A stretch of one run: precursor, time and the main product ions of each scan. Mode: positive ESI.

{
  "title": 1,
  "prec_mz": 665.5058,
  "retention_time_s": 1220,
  "data": [[415.440,100],[383.295,47],[339.267,38],[177.180,37],[621.516,36],[577.457,35],[309.308,26],[265.234,24],[221.263,19],[353.273,15],[608.447,14],[416.348,14],[397.272,13],[340.337,10],[384.360,10],[371.174,9],[533.532,9],[327.251,9],[559.497,9],[578.475,8],[489.474,8],[622.529,8]]
}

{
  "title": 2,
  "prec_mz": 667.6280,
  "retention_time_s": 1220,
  "data": [[415.307,100],[385.401,61],[341.243,49],[579.570,31],[265.309,30],[623.518,29],[177.198,26],[309.229,25],[221.186,23],[416.305,21],[580.644,18],[353.352,16],[386.336,15],[624.583,13],[327.338,10],[447.364,9],[535.640,8],[397.176,8],[371.293,7],[133.054,7],[491.464,6],[283.199,5]]
}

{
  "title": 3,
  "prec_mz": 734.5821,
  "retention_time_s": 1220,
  "data": [[406.355,100],[732.727,97],[716.720,94],[715.727,88],[368.424,86],[717.659,85],[378.454,80],[364.981,48],[635.467,47],[718.705,40],[350.404,38],[384.401,32],[731.929,29],[714.630,27],[636.718,25],[351.363,23],[396.446,20],[366.107,19],[407.500,19],[676.617,19],[696.890,19],[721.697,18]]
}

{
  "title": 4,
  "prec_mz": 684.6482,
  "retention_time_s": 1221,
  "data": [[667.646,100],[665.602,83],[666.775,40],[668.537,30],[415.379,9]]
}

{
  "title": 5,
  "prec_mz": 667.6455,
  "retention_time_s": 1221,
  "data": [[415.290,100],[177.139,34],[385.297,25],[309.177,21],[221.222,20],[265.122,20],[341.300,20],[579.501,19],[339.398,17],[383.269,16],[577.461,16],[416.373,15],[623.504,14],[353.228,13],[397.343,9],[384.437,8],[621.621,8],[371.340,8],[327.258,8],[580.655,6],[161.158,5],[535.522,5]]
}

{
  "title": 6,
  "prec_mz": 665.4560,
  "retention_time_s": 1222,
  "data": [[415.408,100],[383.331,47],[621.568,41],[577.548,39],[339.318,37],[265.168,32],[221.127,24],[309.266,21],[353.259,18],[416.419,15],[608.531,14],[371.374,13],[578.677,11],[327.249,10],[533.545,9],[397.461,8],[489.516,7],[622.546,7],[384.363,6],[340.374,6],[283.308,6],[607.516,6]]
}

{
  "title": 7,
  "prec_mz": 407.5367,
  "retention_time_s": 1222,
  "data": [[360.433,100]]
}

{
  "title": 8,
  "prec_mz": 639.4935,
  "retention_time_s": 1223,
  "data": [[415.376,100],[357.221,67],[313.272,43],[551.668,39],[177.197,37],[595.610,32],[265.195,30],[133.148,25],[221.215,22],[309.235,20],[619.345,15],[353.345,14],[371.369,14],[416.367,13],[358.357,12],[596.674,11],[327.331,11],[552.601,10],[397.345,9],[311.336,7],[507.558,7],[533.264,6]]
}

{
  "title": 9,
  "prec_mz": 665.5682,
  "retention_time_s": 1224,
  "data": [[415.346,100],[383.345,46],[339.314,38],[577.479,38],[621.510,32],[177.227,31],[309.297,25],[265.254,24],[221.147,21],[353.220,16],[416.279,15],[327.079,11],[622.579,10],[371.339,10],[533.434,10],[578.519,10],[608.455,8],[295.322,8],[340.310,8],[559.458,8],[607.472,7],[445.540,7]]
}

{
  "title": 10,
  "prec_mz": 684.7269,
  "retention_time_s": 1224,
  "data": [[665.507,100],[667.630,72],[666.576,41],[668.574,25],[415.375,8]]
}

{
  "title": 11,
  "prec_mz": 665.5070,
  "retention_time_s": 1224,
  "data": [[415.400,100],[339.356,36],[577.451,33],[383.283,33],[621.506,26],[265.255,25],[221.126,22],[309.255,18],[353.352,16],[416.402,15],[622.502,12],[327.256,12],[397.405,8],[578.544,7],[371.266,7],[647.304,7],[533.511,6],[337.328,6],[489.528,5],[384.376,5],[559.378,5],[340.332,4]]
}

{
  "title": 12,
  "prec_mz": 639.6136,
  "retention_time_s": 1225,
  "data": [[415.360,100],[357.258,76],[313.297,57],[551.563,47],[595.481,43],[177.143,42],[265.174,34],[309.309,28],[133.077,27],[221.171,24],[416.344,15],[371.411,14],[353.408,13],[596.518,13],[552.582,12],[397.369,12],[507.499,11],[358.345,10],[419.404,9],[327.375,9],[161.177,9],[619.455,8]]
}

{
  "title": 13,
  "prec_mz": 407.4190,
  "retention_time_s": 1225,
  "data": [[360.442,100]]
}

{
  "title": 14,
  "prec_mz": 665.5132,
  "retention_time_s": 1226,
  "data": [[415.345,100],[339.343,42],[577.479,40],[383.274,37],[177.163,33],[621.559,32],[265.188,27],[221.201,25],[309.215,22],[416.386,17],[353.351,15],[133.107,15],[371.365,15],[578.511,14],[608.475,13],[622.439,10],[327.323,9],[397.355,9],[384.383,8],[607.616,7],[533.411,7],[559.253,6]]
}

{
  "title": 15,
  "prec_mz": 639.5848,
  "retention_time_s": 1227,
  "data": [[415.301,100],[357.216,59],[313.229,46],[595.472,37],[551.493,35],[177.134,30],[221.183,27],[265.255,26],[309.366,23],[133.056,21],[416.369,15],[353.337,13],[358.346,12],[552.522,9],[371.417,9],[596.618,9],[327.340,9],[314.386,8],[619.446,7],[419.492,7],[397.309,6],[621.372,6]]
}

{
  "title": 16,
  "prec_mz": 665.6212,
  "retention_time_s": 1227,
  "data": [[415.416,100],[177.133,41],[339.318,37],[621.547,35],[383.225,35],[577.505,33],[265.155,23],[221.138,23],[309.250,20],[622.530,15],[416.351,15],[327.331,13],[371.309,12],[353.284,11],[295.325,10],[578.613,9],[647.396,9],[384.324,9],[533.496,9],[397.309,8],[559.437,7],[471.164,7]]
}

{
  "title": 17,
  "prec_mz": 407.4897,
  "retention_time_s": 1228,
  "data": [[360.425,100],[361.392,26]]
}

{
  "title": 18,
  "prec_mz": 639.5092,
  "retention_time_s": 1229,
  "data": [[415.308,100],[313.314,59],[357.251,54],[551.447,39],[177.198,35],[595.432,30],[309.303,29],[265.319,29],[221.186,26],[133.139,25],[353.302,15],[358.199,14],[416.262,14],[596.563,11],[552.485,11],[269.268,10],[507.517,9],[327.282,9],[397.249,9],[314.343,8],[419.516,7],[371.356,7]]
}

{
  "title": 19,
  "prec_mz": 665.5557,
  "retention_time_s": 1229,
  "data": [[415.291,100],[383.226,42],[177.181,39],[577.538,37],[339.309,37],[621.584,35],[309.242,26],[265.263,25],[221.118,21],[608.519,20],[416.406,15],[353.327,13],[371.349,13],[397.307,12],[607.516,12],[133.139,11],[327.352,10],[533.582,10],[559.448,9],[622.722,9],[647.390,8],[578.572,8]]
}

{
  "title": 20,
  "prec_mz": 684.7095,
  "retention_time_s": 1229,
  "data": [[665.493,100],[667.604,43],[666.527,38],[668.636,14],[415.315,7]]
}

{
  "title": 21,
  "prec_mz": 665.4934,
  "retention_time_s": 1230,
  "data": [[415.274,100],[383.300,45],[339.247,39],[577.555,38],[177.142,34],[621.485,31],[265.283,27],[309.371,20],[416.371,16],[353.247,15],[622.611,13],[133.123,12],[371.264,11],[578.609,10],[533.528,9],[327.304,7],[384.388,7],[559.592,6],[397.248,6],[471.373,5],[340.351,5],[515.566,5]]
}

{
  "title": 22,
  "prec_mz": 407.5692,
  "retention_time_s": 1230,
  "data": [[360.439,100]]
}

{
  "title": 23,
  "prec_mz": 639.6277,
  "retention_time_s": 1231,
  "data": [[415.282,100],[357.218,70],[313.257,55],[551.445,39],[595.470,36],[177.219,36],[265.241,28],[309.283,26],[221.186,26],[552.514,14],[353.355,13],[596.547,13],[358.282,13],[416.401,12],[397.387,10],[371.353,8],[327.205,8],[507.443,8],[161.147,7],[314.317,7],[283.258,6],[419.484,6]]
}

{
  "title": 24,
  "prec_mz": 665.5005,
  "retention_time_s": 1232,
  "data": [[415.403,100],[177.190,37],[339.304,35],[383.273,35],[577.563,33],[607.462,32],[608.514,31],[621.532,30],[265.300,28],[309.293,24],[221.134,21],[353.326,15],[416.415,13],[327.363,12],[622.610,11],[371.320,10],[397.305,7],[445.460,7],[578.547,7],[533.590,7],[647.446,6],[133.144,6]]
}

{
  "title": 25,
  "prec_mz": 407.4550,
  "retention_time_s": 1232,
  "data": [[360.398,100],[361.447,23]]
}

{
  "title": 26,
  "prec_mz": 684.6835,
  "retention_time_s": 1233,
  "data": [[665.540,100],[667.554,47],[666.487,43],[668.574,15],[415.422,7]]
}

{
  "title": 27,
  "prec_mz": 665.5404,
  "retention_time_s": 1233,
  "data": [[415.379,100],[577.501,48],[383.295,47],[621.603,34],[177.211,29],[265.158,24],[309.203,23],[221.106,20],[353.247,17],[416.460,17],[397.374,14],[295.370,14],[327.332,12],[578.439,11],[384.419,11],[533.465,10],[371.453,9],[471.358,9],[340.403,9],[559.546,9],[622.586,6],[647.520,6]]
}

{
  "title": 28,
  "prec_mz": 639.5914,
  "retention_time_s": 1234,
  "data": [[415.279,100],[357.280,67],[313.334,54],[551.441,42],[595.475,40],[265.181,31],[221.193,27],[309.218,27],[133.130,25],[416.353,17],[353.234,16],[596.470,13],[552.534,13],[358.402,13],[397.363,11],[327.281,10],[161.166,10],[371.335,9],[507.507,9],[419.501,7],[269.270,7],[533.117,6]]
}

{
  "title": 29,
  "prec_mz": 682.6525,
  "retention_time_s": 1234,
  "data": [[665.555,100],[666.508,45],[664.845,25],[663.581,15],[415.308,8]]
}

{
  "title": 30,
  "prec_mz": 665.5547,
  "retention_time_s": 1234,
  "data": [[415.270,100],[608.483,49],[607.418,40],[383.192,39],[177.181,32],[577.524,32],[621.525,27],[309.210,22],[221.134,21],[353.355,20],[265.179,20],[416.453,13],[133.088,13],[327.360,12],[622.605,12],[371.312,12],[609.470,11],[445.519,9],[397.353,9],[533.584,8],[551.462,8],[338.832,7]]
}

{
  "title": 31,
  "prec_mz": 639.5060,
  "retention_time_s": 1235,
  "data": [[415.391,100],[357.283,65],[313.343,49],[551.516,42],[595.567,41],[177.152,37],[265.242,28],[221.170,27],[133.128,26],[309.234,25],[353.287,17],[416.392,14],[358.363,14],[397.225,11],[507.420,11],[552.577,10],[327.280,10],[596.566,10],[314.377,10],[371.333,9],[463.565,8],[419.498,6]]
}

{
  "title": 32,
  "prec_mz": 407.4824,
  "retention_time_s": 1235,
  "data": [[360.349,100],[361.358,26]]
}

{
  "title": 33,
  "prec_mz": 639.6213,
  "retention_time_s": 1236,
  "data": [[415.299,100],[357.261,70],[313.313,62],[551.471,45],[595.529,42],[177.227,36],[265.255,34],[309.250,26],[353.331,17],[358.354,17],[416.291,15],[327.262,13],[596.596,10],[397.298,10],[507.500,10],[371.321,9],[314.314,9],[552.539,9],[269.229,9],[161.146,9],[419.499,8],[533.365,6]]
}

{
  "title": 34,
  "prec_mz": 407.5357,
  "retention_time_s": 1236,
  "data": [[360.442,100],[361.420,24]]
}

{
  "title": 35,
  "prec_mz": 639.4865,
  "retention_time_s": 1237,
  "data": [[415.286,100],[357.268,65],[313.258,55],[595.524,44],[551.446,44],[133.150,29],[265.213,29],[309.292,28],[221.248,28],[416.320,17],[353.263,16],[358.293,15],[596.522,14],[371.328,14],[397.136,11],[552.536,11],[507.443,11],[327.224,10],[419.430,10],[314.368,9],[269.320,8],[463.376,8]]
}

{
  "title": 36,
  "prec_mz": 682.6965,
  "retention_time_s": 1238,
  "data": [[665.628,100],[666.600,33],[663.481,23],[664.565,21],[415.365,6]]
}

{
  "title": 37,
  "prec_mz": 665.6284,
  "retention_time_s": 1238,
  "data": [[415.375,100],[608.494,72],[383.337,39],[607.512,33],[177.089,24],[621.673,23],[577.517,23],[309.268,22],[265.133,19],[221.211,18],[416.368,13],[397.217,12],[133.171,11],[552.508,11],[327.326,10],[609.555,10],[622.661,9],[551.623,8],[353.346,8],[384.377,7],[533.609,7],[445.325,7]]
}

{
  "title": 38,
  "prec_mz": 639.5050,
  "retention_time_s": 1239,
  "data": [[415.376,100],[357.207,73],[313.226,51],[595.465,40],[177.187,38],[551.462,37],[265.253,28],[221.226,26],[309.275,24],[416.364,17],[353.322,16],[358.291,12],[552.497,12],[507.490,11],[269.218,11],[314.371,10],[397.230,10],[596.477,9],[419.516,9],[327.318,9],[371.311,8],[161.201,7]]
}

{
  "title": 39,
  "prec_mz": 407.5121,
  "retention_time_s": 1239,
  "data": [[360.387,100],[361.458,25]]
}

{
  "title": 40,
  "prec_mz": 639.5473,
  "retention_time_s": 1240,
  "data": [[415.450,100],[357.308,74],[313.348,61],[595.611,41],[551.547,40],[221.130,30],[265.227,28],[309.185,23],[353.270,19],[416.488,16],[552.531,11],[596.599,11],[327.347,11],[533.252,10],[507.425,10],[371.402,9],[419.381,8],[397.379,8],[161.173,7],[621.181,6],[463.546,5],[401.277,4]]
}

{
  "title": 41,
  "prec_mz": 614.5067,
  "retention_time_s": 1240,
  "data": [[597.498,100],[598.436,36],[415.356,26],[596.890,11],[595.614,6],[416.453,5],[579.556,4]]
}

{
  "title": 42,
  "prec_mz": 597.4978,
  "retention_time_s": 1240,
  "data": [[415.318,100],[177.170,23],[315.366,19],[553.377,17],[309.320,16],[416.389,14],[221.195,14],[509.540,14],[265.174,13],[327.388,11],[353.375,10],[271.296,7],[371.354,7],[577.519,7],[554.472,5]]
}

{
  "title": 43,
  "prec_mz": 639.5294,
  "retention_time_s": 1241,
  "data": [[415.409,100],[313.232,58],[357.219,56],[551.480,39],[595.524,36],[177.083,33],[265.225,27],[309.227,23],[133.068,23],[221.167,20],[552.553,18],[416.355,15],[353.289,15],[596.556,12],[314.345,10],[358.241,10],[397.435,9],[269.304,9],[327.304,9],[371.290,8],[507.504,7],[621.449,7]]
}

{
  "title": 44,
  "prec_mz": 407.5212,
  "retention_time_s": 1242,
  "data": [[360.428,100],[361.400,24]]
}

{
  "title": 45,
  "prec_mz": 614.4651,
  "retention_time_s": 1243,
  "data": [[597.466,100],[598.492,30],[415.349,20],[595.577,7],[579.658,4],[416.479,4]]
}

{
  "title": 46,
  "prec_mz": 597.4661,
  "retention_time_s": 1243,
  "data": [[415.270,100],[177.110,21],[133.056,17],[509.447,16],[221.232,16],[315.367,16],[416.284,13],[265.216,13],[309.341,11],[553.505,8],[371.317,8],[577.491,7],[327.319,7],[271.244,6],[579.458,6],[397.354,5],[353.304,4]]
}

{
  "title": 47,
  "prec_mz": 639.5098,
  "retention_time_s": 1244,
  "data": [[415.328,100],[357.228,58],[313.277,55],[595.486,43],[551.484,41],[177.176,34],[309.301,28],[265.212,27],[221.172,27],[133.173,23],[416.363,18],[353.349,15],[552.561,12],[397.253,11],[327.402,10],[358.345,10],[596.653,10],[371.344,9],[507.518,8],[314.303,7],[267.240,5],[401.042,4]]
}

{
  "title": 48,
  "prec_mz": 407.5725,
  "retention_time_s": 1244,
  "data": [[360.353,100],[361.425,25]]
}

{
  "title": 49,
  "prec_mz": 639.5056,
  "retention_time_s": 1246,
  "data": [[415.326,100],[357.320,70],[313.338,50],[551.509,40],[177.191,38],[595.532,37],[265.301,28],[221.207,26],[309.202,23],[416.334,19],[353.245,18],[269.325,12],[397.403,12],[596.520,11],[327.302,11],[552.505,11],[507.479,11],[358.374,10],[371.272,10],[314.353,10],[161.192,9],[463.498,7]]
}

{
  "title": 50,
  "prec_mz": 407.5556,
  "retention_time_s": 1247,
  "data": [[360.376,100]]
}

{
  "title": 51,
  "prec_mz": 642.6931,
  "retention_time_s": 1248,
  "data": [[625.648,100],[626.583,31],[624.988,13],[415.324,7],[623.589,7],[627.574,5],[607.593,5]]
}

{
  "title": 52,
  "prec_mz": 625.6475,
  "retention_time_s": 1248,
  "data": [[415.339,100],[343.198,71],[299.204,51],[537.482,49],[581.477,37],[133.135,37],[221.213,34],[265.254,33],[309.367,30],[353.349,21],[582.544,17],[416.383,16],[344.259,14],[493.499,12],[607.341,12],[614.981,11],[538.567,11],[327.277,10],[397.277,9],[371.266,7],[161.125,7],[605.949,7]]
}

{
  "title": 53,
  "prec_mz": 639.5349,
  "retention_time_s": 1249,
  "data": [[415.388,100],[357.298,76],[313.339,60],[595.592,43],[551.528,42],[177.212,34],[309.182,28],[265.202,27],[221.203,23],[353.192,16],[416.412,13],[397.334,12],[358.406,12],[628.837,11],[327.259,11],[619.585,11],[283.318,11],[596.642,11],[552.371,10],[620.666,8],[161.150,8],[507.531,7]]
}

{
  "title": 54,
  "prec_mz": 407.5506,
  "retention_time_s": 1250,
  "data": [[360.395,100],[361.445,27]]
}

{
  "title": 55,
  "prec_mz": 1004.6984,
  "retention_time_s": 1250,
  "data": [[987.903,100],[985.885,30],[987.063,20],[935.625,8],[984.853,7],[936.693,6],[1002.896,6],[657.626,6],[905.951,6],[781.744,6],[793.753,5],[465.511,5],[725.822,5],[561.591,5],[385.354,5],[493.251,4],[371.404,4],[683.761,4]]
}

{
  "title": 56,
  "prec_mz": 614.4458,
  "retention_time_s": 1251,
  "data": [[597.471,100],[598.506,26],[415.383,22],[595.676,6],[579.548,4]]
}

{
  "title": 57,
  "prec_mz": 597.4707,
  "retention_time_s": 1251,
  "data": [[415.274,100],[315.216,24],[509.401,23],[133.178,22],[177.188,22],[221.205,20],[309.286,16],[265.229,15],[416.340,13],[553.621,13],[353.309,10],[271.195,10],[327.236,9],[397.302,8],[577.612,7],[371.405,6],[183.131,6],[578.717,5],[223.202,4],[316.391,4]]
}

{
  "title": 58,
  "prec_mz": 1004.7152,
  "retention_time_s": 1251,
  "data": [[987.919,100],[985.894,32],[986.964,23],[905.885,7],[453.443,6],[385.451,6],[657.532,6],[397.366,5],[713.932,5],[935.779,5],[697.696,5],[793.781,5],[371.325,4],[493.421,4],[1003.176,4],[725.733,4]]
}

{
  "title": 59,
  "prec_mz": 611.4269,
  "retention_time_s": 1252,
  "data": [[415.348,100],[329.202,65],[285.297,49],[177.190,41],[523.448,39],[567.458,37],[309.223,27],[265.151,27],[221.173,24],[416.264,17],[568.591,15],[353.307,13],[330.266,11],[479.510,10],[327.394,10],[371.356,10],[524.588,9],[397.267,9],[241.302,8],[505.266,7],[593.434,6],[286.274,6]]
}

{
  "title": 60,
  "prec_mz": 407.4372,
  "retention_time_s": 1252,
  "data": [[360.402,100]]
}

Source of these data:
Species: Halalkaliarchaeum desulfuricum
MS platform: LTQ XL
Study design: Intact polar lipids of halo(alkali)philic archaea from hypersaline lakes were profiled, one run per strain. The design is a survey of lipid composition across species, with no experimental treatment.
Setting: hypersaline lake isolate
Material: archaeal biomass lipid extract
Study: Lipidome of archaea From Hypersaline Lakes2
Keywords: amylolytic natronoarchaea, sulfur-respiring haloarchaea, hypersaline lakes, lipids, archaea
